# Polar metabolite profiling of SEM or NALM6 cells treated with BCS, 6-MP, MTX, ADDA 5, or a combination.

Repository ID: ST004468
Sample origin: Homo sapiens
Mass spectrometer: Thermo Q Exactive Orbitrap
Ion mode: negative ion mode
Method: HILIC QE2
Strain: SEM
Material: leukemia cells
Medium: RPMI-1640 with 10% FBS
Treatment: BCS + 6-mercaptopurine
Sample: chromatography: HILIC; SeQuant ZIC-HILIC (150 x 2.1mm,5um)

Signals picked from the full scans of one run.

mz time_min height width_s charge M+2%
421.043 11.54 1.0e6 22 - -
285.073 11.54 4.7e5 12 1 -
81.046 11.54 1.7e5 261 - -
350.054 11.56 1.7e5 16 - -
404.028 11.57 1.7e6 21 1 -
134.047 11.57 7.3e5 13 - -
303.084 11.57 6.5e5 12 1 -
403.032 11.57 5.1e5 21 - -
237.026 11.57 3.9e5 25 - -
184.987 11.57 3.5e5 18 - -
451.074 11.57 3.0e5 19 1 -
154.976 11.57 2.2e5 13 - -
128.000 11.59 2.6e6 40 - -
206.031 11.59 1.1e6 16 - -
334.011 11.59 1.1e6 12 - -
96.960 11.59 8.5e5 12 - -
72.993 11.59 4.2e5 18 - -
135.073 11.59 3.7e5 7 - -
88.004 11.59 3.2e5 324 - -
246.991 11.59 2.1e5 9 - -
214.017 11.59 2.1e5 40 - -
334.023 11.61 3.8e5 12 1 -
277.057 11.61 2.7e5 12 - -
359.074 11.62 5.4e5 18 - -
263.022 11.62 4.7e5 12 1 -
235.047 11.62 3.3e5 16 - -
402.012 11.62 2.1e5 15 1 -
316.012 11.62 1.8e5 12 - -
245.031 11.62 1.7e5 13 - -
149.010 11.64 7.7e5 13 - -
135.027 11.64 4.7e5 6 - -
134.990 11.64 3.1e5 10 - -
293.050 11.64 2.7e5 26 - -
365.018 11.64 2.1e5 10 - -
188.021 11.67 7.0e5 39 - -
488.051 11.67 3.8e5 21 - -
360.058 11.67 2.3e5 18 - -
88.988 11.69 1.0e6 6 - -
135.037 11.69 4.7e5 7 - -
254.980 11.69 2.9e5 16 - -
335.043 11.69 2.2e5 19 - -
94.981 11.72 2.8e6 31 - -
304.982 11.72 4.6e5 49 - -
135.073 11.72 2.4e5 6 - -
450.089 11.72 1.9e5 18 - -
219.063 11.72 1.8e5 15 - -
381.079 11.74 3.7e5 17 - -
179.021 11.74 2.2e5 12 - -
126.021 11.74 2.2e5 39 - -
440.998 11.76 3.9e5 10 1 -
333.047 11.76 1.7e5 19 - -
99.009 11.77 5.4e5 158 - -
337.022 11.77 4.8e5 9 1 -
365.036 11.77 3.3e5 15 - -
353.054 11.77 2.3e5 10 - -
424.042 11.79 1.8e6 10 - -
439.035 11.79 3.8e5 10 - -
100.988 11.79 1.7e6 6 - -
96.960 11.79 1.2e6 10 - -
406.044 11.79 7.3e5 16 1 -
367.050 11.79 2.9e5 12 1 -
417.053 11.79 2.1e5 9 - -
405.048 11.79 2.1e5 13 - -
134.989 11.79 2.0e5 7 - -
312.008 11.79 2.0e5 27 - -
343.031 11.79 1.7e5 15 - -
267.036 11.82 9.5e5 12 1 -
409.044 11.82 4.6e5 39 1 -
165.047 11.82 4.4e5 15 - -
423.058 11.82 3.6e5 17 - -
348.058 11.82 3.2e5 19 - -
164.985 11.82 2.7e5 15 - -
579.964 11.82 2.6e5 18 - -
168.982 11.82 2.5e5 10 - -
381.049 11.82 2.2e5 16 - -
397.062 11.82 2.0e5 22 1 30
193.036 11.82 1.9e5 15 - -
290.100 11.82 1.9e5 12 - -
165.051 11.82 1.7e5 16 - -
424.055 11.84 1.1e6 22 - -
129.021 11.84 2.7e6 9 - -
87.009 11.84 1.8e6 19 - -
362.085 11.84 1.8e6 14 1 5
572.123 11.84 3.2e5 8 - -
383.064 11.84 2.3e5 9 1 -
285.025 11.84 2.2e5 15 - -
135.038 11.84 2.2e5 18 - -
328.980 11.84 2.2e5 21 - -
190.037 11.84 1.7e5 58 - -
441.050 11.86 9.3e5 12 1 5
578.961 11.86 7.5e5 21 - -
409.099 11.87 1.0e6 19 - -
443.014 11.87 8.5e5 13 1 -
313.004 11.87 7.0e5 32 - -
345.058 11.87 3.1e5 19 - -
148.035 11.87 2.0e5 22 - -
460.052 11.87 1.9e5 12 - -
318.095 11.87 1.7e5 13 - -
279.036 11.89 3.7e5 10 - -
340.982 11.89 3.7e5 15 1 -
173.027 11.89 1.6e5 16 - -
336.058 11.91 8.0e5 18 1 -
100.988 11.92 2.0e6 10 - -
304.996 11.92 1.5e6 13 1 -
305.063 11.92 5.3e5 13 - -
233.012 11.92 5.1e5 15 - -
245.011 11.92 5.1e5 11 1 15
262.025 11.92 2.4e5 12 - -
277.018 11.92 2.3e5 15 - -
611.147 11.92 1.6e5 15 1 -
306.015 11.94 2.4e6 12 - -
322.972 11.94 1.5e6 12 - -
133.016 11.94 1.0e6 16 - -
263.022 11.94 1.0e6 12 1 -
128.969 11.94 8.9e5 13 1 16
201.053 11.94 8.8e5 18 1 -
242.031 11.94 7.3e5 12 - -
418.960 11.94 5.8e5 10 1 8
304.000 11.94 4.9e5 11 - -
235.027 11.94 3.7e5 15 - -
226.933 11.94 3.3e5 12 - -
278.015 11.94 3.1e5 19 - -
338.967 11.94 1.8e5 18 - -
96.960 11.97 1.7e6 10 - -
296.026 11.97 3.8e5 18 - -
221.939 11.97 3.6e5 13 - -
200.954 11.97 3.4e5 12 - -
617.155 11.97 3.2e5 12 1 -
161.028 11.97 2.7e5 15 - -
321.008 11.97 2.2e5 16 1 30
290.948 11.99 5.7e5 10 - -
299.916 11.99 3.2e5 10 1 -
90.992 11.99 5.6e5 15 - -
132.996 11.99 4.9e5 13 - -
202.942 11.99 3.2e5 12 - -
154.949 11.99 3.1e5 13 - -
149.956 11.99 2.7e5 13 - -
219.063 11.99 2.6e5 13 - -
270.992 11.99 2.0e5 21 - -
292.068 12.01 6.1e5 19 1 -
300.914 12.01 1.9e5 11 - -
588.076 12.02 3.6e5 12 - -
88.991 12.02 3.4e5 10 - -
88.966 12.02 2.7e5 12 - -
200.966 12.02 2.4e5 15 - -
204.981 12.02 2.1e5 12 - -
304.012 12.02 1.7e5 15 1 -
273.006 12.04 2.1e5 13 - -
364.053 12.04 1.8e6 16 1 -
88.985 12.04 3.4e5 10 - -
145.016 12.07 1.7e6 15 - -
75.009 12.07 7.6e5 33 - -
110.971 12.07 3.6e5 16 - -
215.057 12.07 1.8e5 21 - -
263.052 12.07 1.7e5 13 - -
265.020 12.07 1.7e5 12 - -
210.973 12.12 2.2e5 18 - -
78.959 12.14 1.8e5 24 - -
418.031 12.14 1.6e5 24 - -
288.950 12.17 1.8e5 12 - -
594.927 12.18 2.8e5 11 1 20
251.962 12.22 8.6e5 14 2 -
235.010 12.22 7.3e5 12 1 -
320.063 12.22 4.1e5 21 1 -
231.015 12.22 2.6e5 15 - -
111.021 12.22 2.1e5 15 - -
504.930 12.24 1.7e6 15 1 14
442.018 12.24 3.3e5 15 - -
392.904 12.24 3.1e5 15 - -
98.956 12.24 2.0e5 21 - -
362.085 12.26 6.4e5 14 1 -
194.929 12.27 7.5e5 14 - -
402.996 12.27 7.2e5 17 - -
186.006 12.27 4.7e5 18 1 -
460.052 12.27 2.4e5 12 1 -
302.967 12.27 1.7e5 14 - -
216.910 12.29 4.0e5 27 - -
142.016 12.29 3.2e5 20 - -
174.042 12.29 2.2e5 15 - -
124.018 12.32 1.4e6 14 1 -
415.956 12.32 2.0e5 18 1 -
216.016 12.34 1.4e6 18 1 -
133.016 12.34 1.1e6 29 1 -
123.010 12.34 1.0e6 15 1 -
125.026 12.34 6.7e5 17 1 -
440.050 12.34 3.3e5 11 - -
365.037 12.34 3.0e5 17 - -
318.047 12.34 2.1e5 20 - -
290.968 12.37 1.2e6 14 1 -
305.063 12.37 2.7e5 14 1 10
211.002 12.37 1.9e5 18 - -
244.047 12.41 4.0e5 12 1 -
163.026 12.47 2.0e6 17 1 -
338.989 12.47 1.9e6 21 1 3
191.021 12.47 1.5e6 29 1 -
145.016 12.47 1.4e6 48 - -
310.989 12.49 2.4e5 15 - -
361.053 12.49 1.7e5 12 1 -
604.071 12.51 2.5e5 13 1 -
360.069 12.52 1.9e5 12 - -
94.981 12.54 2.6e6 47 - -
363.018 12.54 1.9e6 12 1 4
477.101 12.54 3.0e5 15 1 -
78.959 12.54 1.6e5 5 - -
481.978 12.56 1.5e6 15 - -
201.041 12.57 2.1e5 20 - -
251.470 12.59 4.0e5 18 - -
116.984 12.62 1.2e6 17 - -
421.063 12.62 4.0e5 17 1 12
503.946 12.62 3.8e5 15 - -
449.058 12.62 2.6e5 14 1 -
453.089 12.62 2.0e5 35 1 -
359.026 12.62 2.0e5 15 - -
219.015 12.62 1.8e5 14 - -
402.012 12.62 1.8e5 15 1 -
382.063 12.64 6.9e5 14 1 4
344.977 12.64 3.2e5 12 1 -
153.991 12.64 2.4e5 9 - -
369.000 12.64 1.9e5 20 - -
335.063 12.66 9.9e5 85 - -
363.038 12.66 2.5e5 23 1 -
197.976 12.67 7.2e5 18 - -
247.010 12.67 5.1e5 15 - -
184.026 12.67 1.9e5 18 - -
381.049 12.69 9.8e5 12 - -
378.029 12.69 1.6e6 15 1 -
337.042 12.69 4.1e5 32 1 -
326.061 12.69 3.3e5 12 1 -
380.053 12.69 2.5e5 13 - -
360.058 12.69 2.1e5 15 1 -
78.959 12.69 1.6e5 12 - -
274.057 12.71 3.2e5 14 - -
286.068 12.72 2.1e6 10 1 -
402.047 12.72 6.9e5 11 1 8
153.991 12.72 5.6e5 13 - -
140.037 12.72 2.6e5 13 - -
287.052 12.72 2.4e5 10 - -
291.036 12.72 2.3e5 9 - -
261.073 12.72 1.8e5 4 - -
333.047 12.72 1.7e5 38 - -
94.981 12.74 2.7e6 15 - -
243.063 12.74 2.6e5 10 - -
166.016 12.74 2.5e5 18 - -
154.007 12.74 1.9e5 7 - -
146.047 12.74 1.6e5 18 - -
108.005 12.77 2.0e6 17 1 8
151.995 12.77 1.9e6 18 1 -
107.992 12.77 6.4e5 17 - -
390.068 12.77 4.0e5 14 - -
154.986 12.77 2.8e5 13 - -
458.903 12.77 2.4e5 24 - -
96.004 12.77 2.4e5 13 - -
288.036 12.77 1.8e5 4 - -
352.053 12.77 1.8e5 20 - -
110.992 12.79 2.4e6 17 1 -
135.988 12.79 1.0e6 17 - -
136.995 12.79 8.3e5 17 - -
319.031 12.79 7.6e5 15 - -
124.996 12.79 7.5e5 17 - -
168.985 12.79 7.3e5 17 - -
138.987 12.79 6.9e5 18 - -
418.963 12.79 3.2e5 11 1 5
139.995 12.79 3.1e5 18 - -
154.995 12.79 3.0e5 17 - -
125.008 12.79 2.7e5 17 - -
219.969 12.82 6.2e5 20 - -
154.998 12.82 5.7e5 17 - -
198.000 12.82 4.3e5 17 - -
287.041 12.82 3.6e5 14 - -
167.990 12.82 2.4e5 15 - -
330.047 12.82 2.3e5 15 - -
171.140 12.82 2.1e5 75 - -
267.072 12.84 2.7e5 16 1 -
339.057 12.84 4.3e5 15 - -
156.997 12.84 2.6e5 15 - -
154.007 12.84 1.9e5 14 - -
372.058 12.84 1.8e5 12 1 -
98.490 12.84 1.7e5 15 - -
197.915 12.87 6.4e5 6 1 -
153.948 12.87 2.4e5 6 - -
259.046 12.87 2.1e5 33 - -
331.031 12.87 1.6e5 11 - -
461.058 12.89 1.2e6 15 1 4
169.993 12.89 1.2e6 38 1 -
153.992 12.89 4.6e5 8 - -
349.042 12.89 3.5e5 11 - -
251.041 12.91 2.1e5 15 - -
226.019 12.92 3.5e5 29 1 -
129.021 12.94 9.8e5 223 - -
213.079 12.94 1.7e5 354 - -
236.998 12.97 2.9e5 29 1 -
304.031 12.99 1.9e5 14 - -
260.041 13.02 1.6e5 14 1 -
236.933 13.04 2.0e5 23 - -
427.054 13.07 2.7e5 18 1 -
375.069 13.07 1.8e5 21 - -
96.960 13.09 7.2e5 239 - -
278.980 13.11 1.7e5 16 - -
172.026 13.12 5.7e5 45 - -
221.031 13.12 2.1e5 12 - -
388.945 13.14 2.3e5 51 1 -
337.042 13.17 1.3e6 12 1 3
256.956 13.17 7.3e5 22 - -
87.009 13.17 7.1e5 151 - -
138.966 13.20 3.7e5 27 - -
521.984 13.22 1.2e6 17 1 -
543.952 13.22 5.8e5 19 1 16
271.473 13.25 2.3e5 14 2 -
118.989 13.25 2.0e5 27 - -
579.029 13.27 1.8e5 13 1 -
141.021 13.30 8.2e5 20 1 -
312.037 13.35 4.8e5 18 1 -
219.015 13.37 8.2e5 14 1 -
379.013 13.40 8.4e5 13 1 4
345.058 13.40 7.9e5 12 1 -
349.042 13.40 2.8e5 20 - -
289.021 13.45 1.8e5 17 1 -
173.010 13.55 3.2e5 43 - -
303.036 13.55 1.8e5 17 1 -
245.031 13.57 1.7e5 14 - -
199.009 13.60 3.9e5 63 1 -
187.967 13.63 1.7e5 15 - -
259.010 13.65 1.9e5 13 1 -
337.042 13.68 1.0e6 26 1 3
215.998 13.68 1.6e5 18 - -
229.959 13.70 1.7e5 23 - -
117.021 13.81 3.5e5 278 - -
394.064 13.81 3.4e5 18 - -
83.014 13.81 2.1e5 84 - -
319.031 13.91 3.4e5 19 1 -
240.052 13.99 1.1e6 12 1 -
345.058 13.99 6.4e5 14 1 5
110.026 13.99 5.0e5 18 1 -
373.042 13.99 3.4e5 14 1 -
159.529 13.99 1.6e5 12 - -
342.045 14.01 8.4e5 13 - -
418.030 14.01 2.1e5 11 1 -
216.052 14.01 2.8e5 14 - -
364.027 14.01 2.1e5 13 1 -
440.011 14.01 1.6e5 12 1 -
273.062 14.04 4.7e5 17 1 -
165.021 14.04 2.2e5 503 - -
335.063 14.06 6.5e5 18 1 -
217.036 14.09 1.8e5 26 - -
275.041 14.14 2.4e5 17 1 -
347.026 14.53 1.1e6 18 1 3
229.977 14.63 2.0e5 123 - -
94.981 14.73 2.4e6 21 - -
131.084 14.73 1.4e6 23 1 -
178.061 14.73 3.8e5 24 - -
183.114 14.75 1.2e6 24 - -
195.087 14.75 4.3e5 24 - -
138.095 14.75 4.3e5 20 - -
188.021 14.75 1.9e5 68 - -
185.988 14.85 1.9e5 129 - -
116.930 14.88 5.8e5 23 - -
194.907 14.88 2.7e5 100 - -
519.050 14.96 2.0e5 18 - -
254.982 15.06 2.8e5 15 1 -
116.930 15.11 4.6e5 51 - -
170.011 15.19 4.4e5 172 - -
94.981 15.29 2.1e6 11 - -
214.000 15.39 8.2e5 168 - -
141.021 15.52 1.6e5 19 - -
378.989 15.83 5.7e5 19 1 -
94.981 15.83 2.2e6 23 - -
366.971 15.86 2.2e5 23 - -
432.943 15.91 2.3e5 19 1 7
322.981 15.91 2.1e5 20 1 9
426.955 15.96 1.7e5 6 1 -
105.020 16.01 4.0e5 177 - -
94.981 16.12 2.1e6 6 - -
166.056 16.14 1.6e5 339 - -
335.008 16.19 2.1e5 23 1 5
141.003 16.19 1.8e5 20 - -
94.981 16.48 2.1e6 6 - -
363.978 16.61 6.3e5 19 - -
94.981 16.74 2.0e6 20 - -
118.944 16.97 3.0e5 301 - -
94.981 17.07 2.0e6 6 - -
94.981 17.26 2.0e6 8 - -
172.959 17.26 2.5e5 228 - -
138.021 17.85 4.7e5 14 - -
94.981 17.93 1.9e6 16 - -
154.949 17.93 1.7e5 235 - -
158.936 18.03 1.7e5 203 - -
122.969 18.08 2.4e5 124 - -
94.993 18.24 1.9e5 201 - -
140.980 18.44 4.8e5 5 - -
365.993 18.44 2.0e5 21 - -
94.981 18.49 2.2e6 31 - -
99.009 18.49 2.3e5 6 - -
162.953 18.52 2.3e5 7 - -
140.980 18.54 1.8e6 4 - -
96.988 18.59 1.5e6 10 - -
226.019 18.59 2.2e5 35 - -
163.995 18.62 2.7e5 17 - -
229.027 18.62 2.2e5 8 - -
122.964 18.64 2.6e5 9 - -
103.414 18.64 1.6e5 6 - -
